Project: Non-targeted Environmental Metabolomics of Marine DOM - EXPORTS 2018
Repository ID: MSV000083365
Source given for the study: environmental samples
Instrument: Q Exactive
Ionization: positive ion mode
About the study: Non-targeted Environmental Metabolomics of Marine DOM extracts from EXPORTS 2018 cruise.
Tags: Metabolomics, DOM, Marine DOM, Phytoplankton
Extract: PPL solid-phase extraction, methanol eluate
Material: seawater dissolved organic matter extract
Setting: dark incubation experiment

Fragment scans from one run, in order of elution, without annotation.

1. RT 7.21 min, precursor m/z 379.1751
81.0702 13
93.0700 12
97.0648 13
105.0701 12
107.0856 12
109.0649 15
119.0855 14
121.1014 13
123.0802 17
133.1015 18
135.0802 12
159.1167 12
171.1172 14
173.0961 11
269.1544 11
287.1648 12
297.1489 16
301.1429 12
315.1587 22
319.1536 19
333.1701 18
343.1537 26
343.1905 16
344.1571 13
361.1635 30
361.2021 17
362.1686 13
379.1720 100

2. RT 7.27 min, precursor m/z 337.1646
107.0856 12
109.0649 12
109.1012 12
121.0650 13
121.1013 13
123.0805 18
133.1017 15
135.0803 12
145.1013 18
149.0962 15
151.0752 18
157.1014 12
159.1171 12
227.1433 19
231.1390 16
235.1321 16
245.1543 21
273.1483 30
273.1844 14
277.1438 12
279.1208 15
279.1559 13
291.1592 27
301.1436 21
301.1804 16
319.1539 33
319.1908 19
337.1623 100

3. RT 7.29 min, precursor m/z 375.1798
91.0543 4
95.0856 5
97.0649 6
107.0855 5
109.0651 4
109.1015 5
133.1014 5
141.0697 6
145.1011 5
159.0805 5
159.1174 5
161.0959 4
163.0748 9
171.1168 5
173.0964 4
177.0913 7
183.1170 6
187.1115 4
229.1225 5
251.1430 4
269.1533 5
283.1697 5
311.1641 9
329.1746 6
339.1596 5
357.1693 13
357.2037 9
375.1783 100

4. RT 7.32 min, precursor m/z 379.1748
81.0701 30
95.0856 17
97.0649 13
105.0699 16
107.0856 13
109.0648 16
119.0856 17
123.0807 15
133.1011 18
145.1013 16
171.1174 13
175.1111 12
185.1324 13
217.1229 12
255.1374 14
269.1547 21
287.1654 12
297.1483 13
315.1596 33
319.1541 15
333.1701 21
343.1534 25
343.1913 19
344.1575 13
361.1635 32
361.2043 20
362.1663 13
379.1725 100

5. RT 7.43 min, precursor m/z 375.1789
81.0701 3
107.0858 3
109.0649 3
109.1013 2
115.0753 3
119.0856 4
123.0419 3
123.0804 3
133.1018 2
145.1016 2
147.1168 2
157.1013 3
163.0750 2
171.1168 2
173.0965 2
179.1066 2
185.1325 3
223.1489 2
243.1373 3
269.1536 3
283.1687 3
311.1643 4
329.1750 4
339.1604 3
357.1307 3
357.1690 7
357.2061 4
375.1783 100

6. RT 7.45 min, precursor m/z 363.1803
93.0700 9
95.0856 8
99.0440 7
105.0700 8
107.0854 8
109.0650 8
119.0857 8
123.0805 8
145.1014 11
149.0965 7
157.1016 6
187.1118 8
191.1065 7
253.1589 8
257.1541 8
271.1689 13
275.1639 7
281.1523 13
285.1486 8
299.1639 23
303.1599 7
317.1745 19
327.1587 16
327.1965 7
328.1638 9
345.1696 34
345.2073 7
363.1784 100

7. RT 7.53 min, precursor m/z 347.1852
95.0857 3
97.0650 3
107.0855 3
119.0857 3
123.0421 4
123.0805 3
133.1013 3
135.0804 3
145.1012 3
147.0803 2
157.1014 4
159.0804 3
161.0962 3
171.1167 4
173.0961 3
183.1169 3
227.1072 3
247.1304 4
255.1748 3
269.1540 3
283.1335 3
283.1694 7
289.1424 3
301.1800 9
311.1648 5
329.1382 4
329.1746 14
347.1836 100

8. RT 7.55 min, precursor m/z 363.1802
81.0700 8
95.0857 8
97.0649 8
107.0857 10
109.0650 7
119.0858 8
121.1014 7
123.0806 11
133.1016 8
135.0804 7
147.0804 8
157.1015 8
159.1171 10
161.0964 9
171.1171 12
173.0960 7
175.1117 7
189.0912 8
253.1586 8
257.1535 10
271.1696 12
285.1482 7
299.1645 22
317.1750 19
327.1590 11
345.1694 34
345.2061 8
363.1783 100

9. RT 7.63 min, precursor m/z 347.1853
97.0650 7
107.0858 6
109.0648 7
109.1014 5
119.0859 7
121.1013 7
123.0805 7
133.1015 6
135.0803 6
157.1015 6
161.0960 5
173.0966 5
177.0905 7
211.1477 6
227.1063 5
255.1385 7
255.1745 7
265.1580 5
269.1537 7
273.1843 6
283.1691 13
287.1637 6
301.1437 7
301.1797 11
311.1648 9
329.1374 8
329.1748 24
347.1835 100

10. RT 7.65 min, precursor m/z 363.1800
81.0701 9
95.0856 8
97.0650 9
101.0600 8
107.0855 8
109.0650 8
109.1013 8
113.0597 8
119.0859 10
121.1013 9
123.0805 9
133.1012 11
149.0966 8
159.1169 7
161.0962 8
171.1169 14
173.0967 8
197.1327 8
271.1696 10
281.1539 10
285.1488 9
299.1642 17
303.1594 10
317.1748 22
327.1587 15
345.1691 25
345.2073 15
363.1781 100

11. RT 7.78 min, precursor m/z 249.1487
95.0493 11
95.0859 9
107.0857 23
109.0646 9
111.0442 17
119.0858 15
121.1012 26
123.0441 19
133.1013 12
137.0598 88
145.1014 10
147.0809 10
147.1166 10
151.0755 63
157.1012 12
161.0963 17
171.1177 9
173.0973 8
175.1484 9
185.1328 15
189.0913 48
189.1277 16
203.1067 15
203.1432 20
207.1390 8
213.1282 10
231.1045 11
231.1383 100

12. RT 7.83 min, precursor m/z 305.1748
81.0700 8
95.0854 8
107.0855 14
109.0649 10
121.1013 9
133.1013 10
145.1009 11
159.1170 12
163.0758 12
171.1162 12
173.1329 9
187.1120 8
189.0908 9
199.1120 10
201.1274 10
203.1066 10
217.1593 14
227.1432 9
229.1223 8
241.1588 11
245.1535 18
247.1318 11
259.1333 9
259.1694 20
263.1653 8
269.1546 12
287.1646 38
305.1728 100

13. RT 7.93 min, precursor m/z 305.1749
107.0858 17
109.0650 11
109.1013 13
121.1013 12
133.1013 15
145.1015 12
151.0759 12
157.1013 18
159.1174 18
161.0961 12
163.1118 11
171.1171 13
173.1327 12
185.1325 15
199.1479 16
203.1061 19
217.1225 12
231.1383 10
241.1597 20
245.1167 14
245.1537 26
259.1334 12
259.1691 30
269.1528 14
287.1282 19
287.1646 50
287.2016 10
305.1714 100

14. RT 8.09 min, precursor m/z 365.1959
93.0703 13
95.0856 17
97.0650 13
107.0856 16
109.0648 19
119.0856 19
121.1013 17
123.0422 15
123.0803 14
125.0596 12
135.0803 18
139.0751 13
147.1172 22
149.0962 13
157.1013 12
173.1330 14
217.1228 16
273.1845 30
283.1676 23
291.1963 16
301.1801 40
305.1740 20
307.1530 13
319.1883 28
329.1725 23
347.1850 83
348.1885 14
365.1941 100

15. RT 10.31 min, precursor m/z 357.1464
81.0701 1
95.0855 1
97.0649 2
109.0647 1
109.1013 1
121.1013 1
123.0417 7
123.0804 1
137.0574 4
181.0841 1
197.0778 3
209.0786 7
283.1153 2
296.2952 27
357.1477 100

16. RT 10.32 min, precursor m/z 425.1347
123.0418 11
137.0576 4
179.0681 4
181.0836 3
237.1100 11
295.1521 4
322.3107 4
357.1476 100

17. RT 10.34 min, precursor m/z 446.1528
318.2408 100

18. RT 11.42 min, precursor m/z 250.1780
81.0705 5
122.9334 4
129.0634 3
192.0720 6
209.0784 10
209.1155 4
250.1818 100

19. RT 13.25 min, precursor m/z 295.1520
80.9480 33
82.9451 3
84.9601 4
90.9768 100
123.0418 21
123.0806 6
137.0574 4
158.9644 29
179.0679 24
181.0834 4
195.0990 20
226.9516 6
230.9188 10
235.1314 7
237.1099 75
248.9299 18
253.8800 3
253.9353 4
295.1519 79

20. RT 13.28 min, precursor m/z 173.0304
90.9033 5
99.0033 11
122.0193 62
131.9298 5
132.0037 18
149.9406 16
150.0143 100
173.0302 3

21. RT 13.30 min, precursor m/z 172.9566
90.9034 6
99.0034 11
122.0193 61
131.9299 5
132.0037 19
149.9406 16
150.0143 100

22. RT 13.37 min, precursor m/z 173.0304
90.9034 8
99.0034 11
122.0194 62
131.9299 7
132.0037 18
149.9406 25
150.0144 100

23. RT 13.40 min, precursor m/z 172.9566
90.9033 10
99.0033 11
122.0193 61
131.9299 9
132.0036 18
149.9406 27
150.0143 100

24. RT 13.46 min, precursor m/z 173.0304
90.9034 13
99.0034 10
122.0193 59
131.9299 11
132.0037 17
149.9406 36
150.0143 100
